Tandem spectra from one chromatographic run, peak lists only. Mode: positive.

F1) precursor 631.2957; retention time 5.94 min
strong (>30%): 155.0708 631.2941
medium (5-30%): 111.0452 156.0730 173.0815 208.1040 217.1070 318.1675 389.1764 426.2152 426.7164 433.2047 512.2516 620.3020 620.8040 628.2883 628.7827
weak (<5%): 127.0765 199.0989 218.1089 261.1330 316.1505

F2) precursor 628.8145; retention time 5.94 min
strong (>30%): 155.0709 173.0806
medium (5-30%): 111.0456 127.0755 156.0745 208.1026 217.1070 261.1340 316.1486 318.1639 336.1495 389.1805 404.7013 426.2141 433.2030 434.2156 512.2543 512.7529 534.2583 620.3035 620.8051 621.3067

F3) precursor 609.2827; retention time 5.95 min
strong (>30%): 155.0709 609.2798
medium (5-30%): 111.0430 156.0738 173.0802 208.1026 217.1073 218.1079 261.1334 296.1540 316.1504 404.7061 512.2534 598.2854 598.7914 606.2700 606.7719
weak (<5%): 127.0765 389.1818 404.2020 433.2014 599.2892

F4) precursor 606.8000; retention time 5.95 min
strong (>30%): 155.0708 173.0815
medium (5-30%): 111.0446 137.0599 156.0737 157.0834 199.0935 208.1027 217.1081 250.1113 261.1320 296.1518 316.1525 382.1871 389.1788 404.2018 490.2400 512.2501 512.7509 598.2866 598.7867 599.2983

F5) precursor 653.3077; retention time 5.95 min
strong (>30%): 155.0708 653.3058
medium (5-30%): 156.0766 173.0835 208.1022 217.1076 316.1433 340.1780 404.1959 426.7211 433.2035 448.2252 534.2699 642.3135 642.8189 650.3026 650.7947
weak (<5%): 243.1158 389.1761 535.2692 562.2484 609.2741

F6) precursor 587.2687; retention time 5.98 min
strong (>30%): 155.0711 587.2642
medium (5-30%): 111.0429 173.0809 208.1076 217.1061 250.1094 251.0765 274.1394 291.0775 316.1524 336.1446 360.1660 382.1901 430.1672 468.2250 558.0136 560.0179 576.2776 576.7782 577.2844 584.7539

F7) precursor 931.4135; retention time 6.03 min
strong (>30%): 931.4117
medium (5-30%): 155.0760 254.1057 261.1307 404.1948 406.3802 433.2090 454.2694 546.7076 584.7361 594.7350 607.6580 608.0894 672.9012 708.4282 718.4489 860.6371 874.0906 887.3710 888.3677 888.4997 929.8613

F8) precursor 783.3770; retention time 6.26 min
strong (>30%): 155.0712 783.3677
medium (5-30%): 113.0503 133.0876 156.0740 173.0820 199.0977 208.1049 217.1080 261.1334 316.1563 336.1481 340.1801 424.1966 433.2045 556.2754 664.8315 693.3436 772.3789 772.8780 780.8666 781.3543

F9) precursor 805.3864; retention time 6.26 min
strong (>30%): 155.0702 805.3803
medium (5-30%): 111.0433 173.0824 174.0840 185.0419 217.1104 316.1478 389.1795 425.2144 433.2054 452.4451 579.7997 649.3073 668.2371 686.3384 774.6192 794.3920 794.9050 795.3918 802.3843 803.3674

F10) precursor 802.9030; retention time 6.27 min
strong (>30%): 155.0697 208.1048
medium (5-30%): 100.0543 156.0751 173.0815 174.0893 217.1057 261.1297 316.1569 335.2484 336.1533 389.1855 424.2006 448.2276 513.0649 578.2912 601.2940 686.8278 740.3345 794.3889 794.8914 795.3927

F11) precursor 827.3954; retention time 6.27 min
strong (>30%): 155.0734 173.0875 827.3900
medium (5-30%): 103.0718 111.0463 113.0221 156.0506 159.1004 172.0947 208.1019 217.1139 373.1501 404.8385 414.9337 521.1622 524.4033 592.8265 649.2906 737.7079 739.3403 794.9255 816.4174

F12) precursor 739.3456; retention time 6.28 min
strong (>30%): 155.0704 739.3424
medium (5-30%): 111.0451 137.0620 156.0722 173.0802 199.0962 208.1027 217.1073 261.1349 316.1497 336.1498 389.1818 426.2189 433.2035 512.2507 620.8015 728.3529 728.8557 729.3538 736.3342
weak (<5%): 404.2022

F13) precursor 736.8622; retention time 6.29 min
strong (>30%): 155.0712 217.1085
medium (5-30%): 111.0439 129.0530 137.0613 156.0726 173.0807 208.1020 261.1340 316.1514 318.1622 389.1787 404.2007 433.2048 512.2527 512.7601 620.3036 620.8024 706.3412 728.3530 728.8508 729.3538

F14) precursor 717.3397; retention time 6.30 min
strong (>30%): 155.0705 717.3298
medium (5-30%): 111.0449 156.0729 173.0808 208.1010 217.1074 261.1327 382.1876 706.3353 706.8364
weak (<5%): 296.1536 336.1495 336.6506 404.2032 433.2082 490.2377 490.7439 576.7778 598.2920 707.3408 714.3199

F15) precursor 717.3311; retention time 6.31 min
strong (>30%): 155.0705 717.3301
medium (5-30%): 111.0447 156.0733 173.0811 208.1011 217.1066 261.1339 316.1501 336.1464 433.2119 490.2408 706.3416 706.8423 707.3430 714.3157
weak (<5%): 127.0784 250.1120 296.1535 371.1706 598.2870 598.7927

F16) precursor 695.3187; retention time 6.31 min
strong (>30%): 155.0707 695.3148
medium (5-30%): 111.0445 173.0810 217.1077 261.1314 389.1775 468.2264 576.2740 684.3250 684.8281 692.8121
weak (<5%): 156.0753 208.1028 336.1486 382.6957 424.2010 477.2270 576.7781 598.2912 685.3220 692.3090

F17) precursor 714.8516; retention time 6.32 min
strong (>30%): 155.0707 173.0821 706.3416
medium (5-30%): 111.0425 113.0595 156.0738 199.0980 208.1022 217.1071 261.1356 296.1437 336.1461 336.6536 361.1184 371.1678 382.1951 389.1775 404.2124 512.2524 598.2892 706.8386 707.8446

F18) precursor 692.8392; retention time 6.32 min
strong (>30%): 155.0710 173.0820
medium (5-30%): 111.0441 156.0759 174.0880 175.0781 208.1031 217.1062 261.1317 262.1407 305.1598 316.1480 336.1489 360.1754 389.1760 433.2065 444.1924 468.2304 576.2720 684.3228 684.8274 685.3256

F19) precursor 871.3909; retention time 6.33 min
strong (>30%): 871.3919
medium (5-30%): 249.1096 250.1251 254.0984 268.1345 425.9199 439.7971 528.7832
weak (<5%): 148.1001 194.0744 313.0515 398.9956 437.1785 471.1878 519.9193 673.3089 677.6858 691.7112 699.8030 708.3122 848.6064 850.4086

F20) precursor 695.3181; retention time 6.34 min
strong (>30%): 155.0712 695.3157
medium (5-30%): 101.0580 111.0423 156.0721 173.0809 208.1049 217.1082 309.1298 314.1376 316.1525 382.1896 468.7270 518.2361 576.2817 577.2987 684.3250 684.8278
weak (<5%): 411.1592 433.2068 468.2246 693.4239

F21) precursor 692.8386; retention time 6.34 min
strong (>30%): 155.0715 217.1072
medium (5-30%): 87.0472 101.0585 111.0439 156.0757 173.0814 175.0785 199.1032 208.1015 261.1322 336.1464 345.1469 389.1721 402.1870 424.7021 444.1943 468.2201 563.2196 576.2712 684.8228 685.3226

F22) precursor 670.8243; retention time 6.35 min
strong (>30%): 111.0446 155.0698 173.0835 208.1043 576.2745 662.3094 662.8160
medium (5-30%): 103.0799 113.0559 114.0686 217.1094 228.0972 273.0631 336.1507 415.1849 446.2052 468.2327 521.2600 554.2584 602.9430 623.0289 640.7974

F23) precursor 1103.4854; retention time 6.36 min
strong (>30%): 1103.4860
weak (<5%): 155.0708 217.1063 560.2322 560.7303 650.3182 1082.5024 1083.4995

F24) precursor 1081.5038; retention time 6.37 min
strong (>30%): 155.0704 173.0812 217.1071 433.2066 1081.5029
medium (5-30%): 111.0435 156.0740 218.1119 261.1338 345.1541 371.1700 389.1794 390.1819 434.2101 605.2777 606.2773 649.3079 650.3147 1037.4800 1038.4739
weak (<5%): 199.0995 821.3768

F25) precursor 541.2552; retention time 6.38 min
strong (>30%): 155.0707 173.0808
medium (5-30%): 111.0444 127.0781 156.0737 174.0855 208.1020 217.1069 261.1353 316.1510 389.1794 424.2064 433.2058
weak (<5%): 100.0535 101.0574 113.0621 129.0568 199.0984 218.1126 243.1218 371.1681 477.2287

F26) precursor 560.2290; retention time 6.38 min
strong (>30%): 155.0710 251.0813 361.1177 560.2308
medium (5-30%): 111.0449 127.0760 156.0742 173.0809 273.0652 277.0967 291.0767 292.0754 317.0910 322.1165 339.1048 366.1404 430.1634 466.2089 489.1609 490.1661 538.2119 538.7171

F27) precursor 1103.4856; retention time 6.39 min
strong (>30%): 1103.4861
weak (<5%): 155.0722 173.0818 217.1099 433.2121 560.2330 560.7342 1081.5028 1082.5068 1083.5098

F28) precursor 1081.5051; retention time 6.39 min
strong (>30%): 155.0708 173.0813 217.1072 433.2071 1081.5035
medium (5-30%): 111.0433 156.0745 199.0955 218.1096 261.1341 389.1809 390.1828 434.2068 605.2767 649.3036 650.3051 1037.4766 1038.4801
weak (<5%): 477.2360 606.2852 821.4045 1039.4762

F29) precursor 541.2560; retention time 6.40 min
strong (>30%): 155.0705 173.0807 217.1075
medium (5-30%): 83.0510 101.0587 111.0450 112.0460 127.0763 156.0741 174.0839 199.0963 208.1037 261.1318 316.1495 389.1825 433.2073
weak (<5%): 100.0545 129.0526 157.0707 209.1062 345.1533 478.2362

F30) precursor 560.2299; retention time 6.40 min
strong (>30%): 111.0428 155.0704 251.0797 273.0631 361.1199 560.2320
medium (5-30%): 156.0745 163.0257 173.0831 207.0510 217.1083 252.0803 255.0511 261.1343 291.0753 339.1081 344.1330 366.1425 371.1709 383.1027 471.1528 539.2228

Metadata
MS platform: maXis
Sample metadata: run type: blank; method: C18 reversed phase, positive mode, LC-MS/MS, maXis Impact
Study: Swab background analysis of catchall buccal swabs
